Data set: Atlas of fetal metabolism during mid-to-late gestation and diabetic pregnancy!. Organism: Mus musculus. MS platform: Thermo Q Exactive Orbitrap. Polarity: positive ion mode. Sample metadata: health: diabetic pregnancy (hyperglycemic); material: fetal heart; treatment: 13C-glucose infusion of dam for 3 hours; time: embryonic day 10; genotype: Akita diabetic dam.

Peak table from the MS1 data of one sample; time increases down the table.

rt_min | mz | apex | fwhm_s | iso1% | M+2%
12.66 | 180.0445 | 4.5e4 | 439 | - | -
12.66 | 212.0633 | 3.9e4 | 75 | 12 | -
12.66 | 157.0286 | 1.8e4 | 388 | - | -
12.66 | 313.9832 | 1.7e4 | 184 | - | -
12.66 | 244.9329 | 1.7e4 | 250 | - | -
12.66 | 175.0856 | 1.4e4 | 23 | - | -
12.66 | 167.0473 | 1.2e4 | 111 | - | -
12.66 | 304.9913 | 1.1e4 | 128 | - | -
12.66 | 245.0246 | 1.1e4 | 128 | - | -
12.66 | 175.1041 | 1.0e4 | 13 | - | -
12.66 | 295.9728 | 9.8e3 | 121 | - | -
12.66 | 179.0908 | 8.3e3 | 37 | - | -
12.66 | 135.0806 | 5.9e3 | 322 | - | -
12.66 | 178.9863 | 5.3e3 | 149 | - | -
12.66 | 179.1066 | 4.7e3 | 55 | - | -
12.66 | 189.1487 | 4.6e3 | 142 | - | -
12.66 | 157.1338 | 4.5e3 | 27 | - | -
12.66 | 240.1708 | 4.5e3 | 55 | - | -
12.66 | 225.1233 | 4.4e3 | 34 | - | -
12.66 | 344.2275 | 4.3e3 | 30 | - | -
12.66 | 161.0923 | 4.0e3 | 94 | - | -
12.72 | 140.0213 | 8.3e3 | 399 | - | -
12.72 | 183.0981 | 7.5e3 | 360 | - | -
12.72 | 238.0918 | 7.1e3 | 89 | - | -
12.72 | 200.1646 | 5.9e3 | 177 | - | -
12.72 | 187.0966 | 5.9e3 | 333 | - | -
12.72 | 156.1385 | 5.7e3 | 298 | - | -
12.72 | 225.1960 | 5.0e3 | 212 | - | -
12.72 | 163.0754 | 4.3e3 | 142 | - | -
12.72 | 139.0754 | 4.2e3 | 33 | - | -
12.72 | 199.0149 | 4.0e3 | 118 | - | -
12.72 | 226.1076 | 3.7e3 | 16 | - | -
12.78 | 175.1424 | 3.2e4 | 23 | - | -
12.78 | 104.0823 | 1.6e4 | 40 | - | -
12.78 | 395.9195 | 5.7e3 | 114 | - | -
12.78 | 312.9866 | 5.4e3 | 90 | - | -
12.78 | 422.9122 | 5.4e3 | 100 | - | -
12.78 | 196.1258 | 4.9e3 | 111 | - | -
12.78 | 193.1436 | 3.7e3 | 77 | - | -
12.83 | 131.0817 | 3.9e3 | 17 | - | -
